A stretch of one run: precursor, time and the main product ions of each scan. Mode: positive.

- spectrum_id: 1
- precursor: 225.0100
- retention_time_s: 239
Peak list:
  208.188	119
  207.188	1000
  199.004	83
  197.252	88
  183.129	161
  179.193	235
  167.080	219
  166.070	48
  165.202	387
  149.180	57
  143.044	126
  139.126	49
  136.980	99
  123.033	77
  111.147	64
  105.123	113
  82.996	30

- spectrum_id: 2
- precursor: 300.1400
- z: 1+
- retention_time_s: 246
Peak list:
  284.175	19
  283.250	1000
  268.290	90
  265.277	81
  258.869	162
  257.116	101
  254.215	86
  240.999	96
  240.212	170
  237.222	45
  218.928	21
  215.099	25
  212.182	40
  208.203	40
  200.257	64
  167.213	77

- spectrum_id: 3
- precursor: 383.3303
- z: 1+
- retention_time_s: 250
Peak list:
  367.261	114
  366.274	436
  365.300	1000
  357.995	113
  353.988	52
  351.326	70
  347.121	77
  343.040	104
  340.976	121
  339.943	37
  327.209	66
  325.008	282
  323.843	91
  323.032	146
  303.318	58
  301.713	129
  300.878	73
  299.080	94
  298.114	138
  297.224	56
  295.281	48
  286.688	40
  285.238	138
  271.178	92
  257.301	51
  247.253	197
  209.165	150
  207.184	56
  203.027	46
  200.210	66
  173.186	64
  159.206	127
  135.129	88
  122.921	57
  109.131	144
  106.978	68

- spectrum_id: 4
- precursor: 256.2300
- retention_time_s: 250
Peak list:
  256.227	1000
  238.217	248
  228.233	18
  214.954	49
  213.971	18
  196.999	9
  176.215	8
  172.168	10
  169.123	13
  168.138	14
  143.143	297
  141.127	31
  98.975	47
  97.991	16

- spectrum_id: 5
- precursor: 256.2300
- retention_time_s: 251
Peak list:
  239.175	58
  238.207	1000
  220.183	12
  215.015	30
  214.018	35
  210.208	18
  198.192	22
  197.072	25
  184.216	15
  172.084	16
  167.202	16
  143.132	545
  141.148	33
  84.899	18
  83.117	22

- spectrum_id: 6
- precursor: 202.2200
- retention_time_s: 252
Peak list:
  185.010	111
  184.134	1000
  162.034	56
  160.956	65
  142.157	474

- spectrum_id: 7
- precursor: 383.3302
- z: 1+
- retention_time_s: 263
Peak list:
  366.385	181
  365.388	1000
  357.988	66
  357.366	35
  347.343	91
  341.355	47
  339.029	135
  324.848	42
  323.924	86
  322.991	91
  301.122	42
  299.101	102
  297.340	92
  295.978	92
  287.289	37
  284.934	38
  283.218	60
  269.265	39
  266.155	51
  263.299	42
  261.147	58
  257.317	62
  253.253	71
  249.185	43
  243.277	72
  239.186	81
  211.253	50
  175.155	58
  172.079	58
  171.098	52
  163.087	40
  137.015	37
  135.089	43
  133.179	42
  128.930	38
  107.010	34

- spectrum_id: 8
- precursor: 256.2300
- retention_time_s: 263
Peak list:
  256.227	1000
  253.318	10
  238.217	288
  230.882	14
  228.231	13
  214.955	46
  213.971	24
  156.138	14
  143.143	323
  141.128	25
  98.975	65
  97.129	8

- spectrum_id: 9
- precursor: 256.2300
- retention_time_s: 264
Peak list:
  239.230	87
  238.218	1000
  228.225	13
  220.218	23
  215.071	17
  213.008	11
  197.106	31
  196.142	15
  186.192	13
  172.218	23
  169.104	12
  143.101	409
  141.103	29
  85.113	36

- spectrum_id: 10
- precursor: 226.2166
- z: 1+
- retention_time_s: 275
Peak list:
  209.210	502
  208.195	1000
  207.059	267
  194.216	157
  185.008	58
  184.145	161
  183.142	95
  169.162	445
  168.163	163
  167.094	508
  166.207	667
  156.135	221
  155.008	150
  154.185	391
  151.114	54
  141.125	445
  138.864	152
  111.091	181
  107.928	118

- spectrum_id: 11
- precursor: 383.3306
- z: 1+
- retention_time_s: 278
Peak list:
  366.244	215
  365.254	1000
  356.996	91
  355.396	146
  348.239	64
  347.312	77
  340.876	51
  339.040	298
  328.094	77
  325.877	114
  325.069	428
  324.008	205
  323.338	73
  322.002	49
  321.153	64
  313.238	71
  300.992	38
  298.990	101
  293.121	58
  285.294	63
  271.164	99
  269.230	127
  259.242	38
  247.246	125
  210.994	62
  197.211	56
  183.155	68
  163.134	229
  161.086	59
  159.072	57
  149.069	44
  147.119	40
  145.111	46
  137.088	154
  128.933	128
  123.160	46

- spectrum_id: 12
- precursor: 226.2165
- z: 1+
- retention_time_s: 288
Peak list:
  208.788	47
  208.142	1000
  198.152	71
  194.210	72
  191.081	57
  184.148	255
  170.058	88
  169.198	110
  168.204	252
  167.118	565
  142.838	52
  142.167	49
  139.947	37
  138.068	39
  134.009	88
  126.127	117
  123.139	84
  112.152	42
  111.059	49

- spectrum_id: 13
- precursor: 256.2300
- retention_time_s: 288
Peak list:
  256.227	1000
  240.098	7
  238.217	313
  228.234	13
  215.766	6
  214.955	44
  213.970	12
  202.921	8
  186.151	8
  169.122	15
  168.139	20
  143.143	312
  141.128	31
  98.975	58
  97.991	16

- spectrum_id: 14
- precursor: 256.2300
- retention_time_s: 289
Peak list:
  241.187	14
  239.127	62
  238.224	1000
  228.279	56
  220.104	12
  217.968	19
  197.071	62
  168.879	21
  168.063	21
  144.118	22
  143.118	270
  141.178	48

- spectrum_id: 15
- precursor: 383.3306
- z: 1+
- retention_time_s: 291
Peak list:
  366.245	194
  365.248	1000
  357.039	121
  341.961	51
  341.272	104
  339.814	58
  338.983	146
  329.072	88
  325.045	214
  324.207	224
  322.971	435
  321.933	55
  319.321	120
  313.033	58
  298.058	54
  296.922	115
  285.162	72
  283.234	56
  280.327	87
  273.262	37
  271.211	63
  257.257	57
  253.253	88
  245.728	48
  245.093	86
  238.782	77
  207.228	119
  177.180	51
  173.082	59
  169.220	49
  163.101	57
  162.204	43
  159.202	86
  157.073	200
  137.078	51
  107.069	47

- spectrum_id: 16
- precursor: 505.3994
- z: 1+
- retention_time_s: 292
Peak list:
  497.379	53
  488.125	351
  486.932	369
  480.042	93
  479.081	166
  477.064	74
  475.032	51
  468.887	92
  464.857	70
  463.907	116
  462.921	172
  460.984	968
  459.390	65
  458.253	61
  456.850	123
  448.104	295
  447.154	1000
  446.018	289
  445.010	316
  443.126	57
  430.110	56
  428.830	96
  423.243	201
  421.423	66
  418.866	162
  417.327	57
  404.791	61
  402.956	51
  385.054	70
  372.963	98
  371.154	408
  330.184	70
  308.143	117
  259.012	63
  174.125	65
  143.092	81

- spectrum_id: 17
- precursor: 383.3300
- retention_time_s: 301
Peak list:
  366.289	157
  365.312	1000
  339.004	42
  337.372	38
  326.960	31
  325.173	126
  324.065	81
  323.192	396
  321.232	36
  313.341	41
  300.967	45
  298.992	52
  297.963	37
  271.283	63
  269.018	58
  257.103	43
  256.190	31
  247.235	161
  243.117	66
  233.265	64
  229.124	59
  225.006	41
  209.141	43
  207.008	45
  203.088	54
  201.196	51
  189.174	56
  185.178	53
  177.096	48
  175.081	45
  171.134	135
  157.201	55
  142.909	57
  123.139	47
  119.148	58
  107.075	33

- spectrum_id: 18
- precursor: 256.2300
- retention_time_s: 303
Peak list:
  256.227	1000
  238.217	301
  228.233	13
  214.954	31
  213.968	15
  210.223	11
  172.904	8
  169.122	8
  168.138	14
  143.143	328
  141.128	31
  136.145	7
  102.989	7
  98.975	53
  97.991	9

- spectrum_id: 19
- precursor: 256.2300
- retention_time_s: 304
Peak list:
  239.179	66
  238.176	1000
  228.180	46
  220.253	25
  215.994	11
  215.073	43
  214.011	37
  212.192	14
  198.107	23
  196.979	12
  196.103	19
  170.133	33
  168.167	11
  156.107	16
  143.905	13
  143.111	432
  128.059	11
  83.066	13

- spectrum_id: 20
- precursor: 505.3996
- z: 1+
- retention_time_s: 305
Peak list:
  494.529	152
  489.081	145
  488.287	484
  487.271	463
  486.664	245
  479.844	120
  479.012	471
  470.238	182
  469.221	331
  465.000	116
  464.002	87
  462.916	378
  460.889	593
  448.114	181
  447.131	1000
  445.070	395
  435.989	83
  431.035	89
  429.273	110
  427.078	85
  423.024	266
  420.924	256
  419.966	493
  408.153	112
  405.278	153
  402.185	116
  397.021	88
  372.231	120
  371.183	292
  361.244	94
  357.147	192
  315.156	150
  265.108	84
  220.041	104
  179.210	107
  129.103	170

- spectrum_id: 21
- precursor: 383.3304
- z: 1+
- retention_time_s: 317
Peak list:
  366.347	203
  365.295	1000
  363.920	30
  356.899	39
  355.408	54
  347.328	131
  343.050	76
  342.054	41
  341.335	96
  339.012	135
  326.014	45
  325.148	224
  324.116	227
  323.160	125
  319.163	38
  310.336	24
  300.965	50
  299.246	73
  295.323	54
  287.162	181
  285.900	32
  285.233	40
  271.145	35
  270.284	73
  261.042	52
  255.289	62
  233.246	38
  212.264	33
  191.147	45
  179.078	62
  175.186	54
  169.212	45
  163.156	141
  157.161	134
  123.133	82
  107.095	26

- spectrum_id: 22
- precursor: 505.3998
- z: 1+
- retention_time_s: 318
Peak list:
  496.967	41
  488.090	341
  487.089	523
  479.991	170
  479.289	36
  473.840	180
  471.356	40
  465.088	94
  463.148	57
  461.127	403
  451.208	34
  447.862	167
  447.090	1000
  446.091	155
  445.172	355
  444.210	112
  433.932	75
  429.236	41
  421.045	196
  420.183	241
  407.202	76
  405.152	234
  403.415	63
  385.138	123
  371.177	356
  364.963	33
  358.030	35
  355.084	53
  347.096	32
  322.250	36
  309.025	39
  283.240	43
  282.048	34
  281.203	37
  249.148	43
  211.117	36

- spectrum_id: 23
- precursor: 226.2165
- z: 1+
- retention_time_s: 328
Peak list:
  208.149	649
  194.793	57
  183.160	245
  168.202	347
  167.211	1000
  166.029	529
  165.021	44
  156.163	140
  155.156	646
  154.184	370
  150.191	158
  129.136	128
  113.148	93
  100.056	209
  88.079	196

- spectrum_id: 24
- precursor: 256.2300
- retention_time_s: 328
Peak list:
  256.227	1000
  238.217	303
  228.231	8
  214.954	31
  210.224	11
  198.897	7
  169.122	16
  168.138	13
  167.145	6
  160.126	5
  156.139	8
  143.143	324
  141.128	25
  137.829	5
  123.116	8
  106.054	6
  98.975	49
  97.991	11

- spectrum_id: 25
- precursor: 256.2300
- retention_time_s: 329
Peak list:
  239.164	65
  238.245	1000
  228.206	25
  214.940	16
  214.015	11
  210.181	19
  198.999	16
  197.077	13
  196.207	18
  193.105	12
  186.095	14
  172.177	15
  170.094	19
  169.130	22
  156.142	21
  143.114	440
  141.160	39
  88.074	305

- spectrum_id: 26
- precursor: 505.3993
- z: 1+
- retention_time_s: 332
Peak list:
  496.316	184
  489.230	48
  488.450	160
  487.553	229
  486.914	207
  469.239	196
  465.059	71
  463.916	71
  463.022	91
  462.116	141
  461.146	204
  449.145	80
  447.266	1000
  446.014	188
  445.374	197
  444.491	63
  442.931	77
  429.528	82
  424.274	48
  422.897	130
  420.773	103
  419.761	69
  411.085	171
  403.102	170
  395.048	120
  389.920	77
  389.110	48
  385.149	120
  379.317	90
  371.179	360
  357.224	64
  330.114	53
  262.198	83
  257.279	49
  179.041	86
  128.971	67

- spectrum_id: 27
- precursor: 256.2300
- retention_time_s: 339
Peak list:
  256.227	1000
  251.078	6
  238.217	304
  235.995	5
  228.233	14
  214.954	30
  210.222	11
  172.168	10
  169.122	11
  168.139	10
  156.139	7
  147.143	6
  143.143	299
  141.128	29
  125.131	6
  123.117	8
  98.975	38
  97.991	9

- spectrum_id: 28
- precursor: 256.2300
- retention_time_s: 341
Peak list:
  240.130	17
  239.188	16
  238.203	1000
  214.937	11
  206.259	11
  197.107	12
  195.010	13
  143.116	484
  85.079	23

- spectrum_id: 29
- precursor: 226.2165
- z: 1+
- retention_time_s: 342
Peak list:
  208.173	1000
  181.162	45
  170.098	59
  168.188	79
  167.136	688
  154.179	268
  153.160	78
  151.192	60
  144.980	32
  141.166	209
  140.080	176
  138.115	149
  101.016	52

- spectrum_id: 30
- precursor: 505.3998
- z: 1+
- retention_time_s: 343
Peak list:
  497.552	125
  496.813	327
  494.452	95
  490.114	88
  488.102	415
  487.124	709
  486.173	196
  482.147	85
  478.868	386
  477.027	105
  476.269	112
  468.910	150
  465.925	84
  462.956	225
  462.159	305
  460.965	381
  449.420	287
  447.139	1000
  445.024	291
  434.230	187
  420.925	384
  420.000	107
  419.233	124
  414.133	85
  403.938	105
  402.873	132
  400.194	82
  399.111	76
  397.016	104
  384.357	193
  376.449	79
  372.990	112
  371.180	256
  365.206	100
  335.063	95
  181.112	76

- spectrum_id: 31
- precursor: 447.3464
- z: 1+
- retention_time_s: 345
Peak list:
  440.851	32
  439.916	63
  432.223	68
  431.301	30
  430.258	52
  411.853	116
  407.302	58
  405.190	139
  404.202	62
  390.844	26
  390.016	123
  389.356	100
  388.073	92
  387.027	50
  386.284	41
  381.196	23
  377.332	25
  376.399	46
  367.076	58
  364.157	99
  363.015	371
  361.757	61
  360.407	23
  357.378	64
  320.262	38
  308.303	482
  307.232	156
  290.178	1000
  289.161	724
  278.878	46
  231.210	27
  149.970	50
  149.140	113
  141.148	1000
  129.048	41
  84.089	26

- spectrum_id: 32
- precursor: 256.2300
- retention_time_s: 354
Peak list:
  256.227	1000
  238.217	294
  228.231	9
  214.954	23
  213.969	10
  210.221	10
  184.170	6
  172.169	9
  169.122	5
  168.138	16
  156.138	6
  143.960	6
  143.143	298
  141.128	29
  116.106	8
  98.975	30

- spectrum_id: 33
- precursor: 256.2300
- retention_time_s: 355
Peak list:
  239.135	28
  238.175	1000
  214.950	16
  213.933	18
  200.221	14
  199.167	21
  197.102	12
  170.135	15
  143.081	362
  125.125	17
  85.082	20

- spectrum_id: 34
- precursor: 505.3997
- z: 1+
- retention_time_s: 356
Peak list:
  496.837	78
  494.553	124
  488.870	37
  488.139	125
  487.009	223
  478.990	238
  469.534	131
  464.486	57
  463.443	43
  462.163	151
  448.194	42
  447.221	1000
  445.178	210
  435.119	123
  429.361	78
  422.963	214
  421.058	76
  419.997	222
  419.035	79
  407.136	75
  405.292	42
  403.279	73
  393.317	47
  387.262	118
  386.108	45
  385.297	108
  374.233	52
  372.241	94
  371.220	176
  369.306	37
  356.120	40
  351.258	61
  340.294	39
  327.306	36
  309.361	36
  277.110	101

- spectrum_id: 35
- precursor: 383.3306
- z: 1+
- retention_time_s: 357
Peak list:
  366.437	576
  365.357	1000
  357.078	181
  356.202	58
  349.362	115
  347.368	123
  341.855	124
  339.926	91
  339.045	252
  337.223	169
  325.998	102
  325.072	158
  324.204	96
  323.360	475
  313.019	78
  307.191	87
  301.298	212
  298.870	75
  298.038	221
  285.272	100
  281.298	90
  271.326	80
  267.198	94
  253.246	63
  243.301	80
  229.168	159
  197.189	69
  185.083	78
  177.165	177
  163.175	200
  157.156	229
  145.170	84
  123.105	60
  121.117	208
  97.025	100
  95.090	107

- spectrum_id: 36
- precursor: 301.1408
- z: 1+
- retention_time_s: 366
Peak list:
  284.141	459
  283.071	968
  273.133	640
  259.960	205
  259.039	123
  258.060	185
  257.135	296
  255.240	583
  253.088	168
  246.990	91
  245.265	112
  244.209	120
  243.054	156
  242.010	388
  241.106	653
  240.203	1000
  237.273	66
  227.226	253
  226.086	130
  218.186	84
  213.180	117
  185.233	91
  181.137	94
  178.112	118
  173.173	276
  172.140	79
  84.082	154

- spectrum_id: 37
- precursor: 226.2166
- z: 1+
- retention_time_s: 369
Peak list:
  209.100	140
  208.251	865
  198.135	172
  192.170	253
  184.145	443
  177.098	136
  167.212	1000
  166.175	436
  141.153	417
  140.164	119
  138.092	163
  137.166	145
  136.108	60
  127.972	62
  126.091	149
  123.157	199
  119.061	84
  101.133	179
  98.084	193

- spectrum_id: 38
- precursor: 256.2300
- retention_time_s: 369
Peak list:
  256.227	1000
  238.217	277
  228.231	15
  214.953	14
  210.222	10
  172.169	5
  169.122	9
  168.139	13
  156.139	6
  143.143	308
  141.128	33
  123.117	5
  116.107	8
  98.975	35

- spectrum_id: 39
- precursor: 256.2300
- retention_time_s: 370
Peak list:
  239.236	40
  238.248	1000
  210.205	18
  196.194	11
  168.142	10
  156.168	25
  141.158	44
  116.076	12
  83.119	18

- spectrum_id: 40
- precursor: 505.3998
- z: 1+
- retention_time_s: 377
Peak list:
  496.884	284
  489.091	28
  488.193	137
  487.243	275
  480.005	31
  475.159	27
  469.297	85
  466.927	84
  464.048	47
  463.074	52
  462.026	76
  461.179	222
  450.347	27
  448.291	76
  447.215	1000
  445.955	87
  445.020	186
  443.205	38
  429.457	104
  423.245	31
  421.111	186
  419.951	89
  419.200	39
  410.946	40
  391.046	38
  389.199	46
  387.137	28
  385.107	44
  373.284	36
  372.324	26
  371.106	281
  368.896	45
  357.225	39
  333.066	41
  293.092	83
  128.994	63

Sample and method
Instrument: LTQ Velos ETD
Method: LC-MS/MS lipidomics, positive mode
Run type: blank
Project: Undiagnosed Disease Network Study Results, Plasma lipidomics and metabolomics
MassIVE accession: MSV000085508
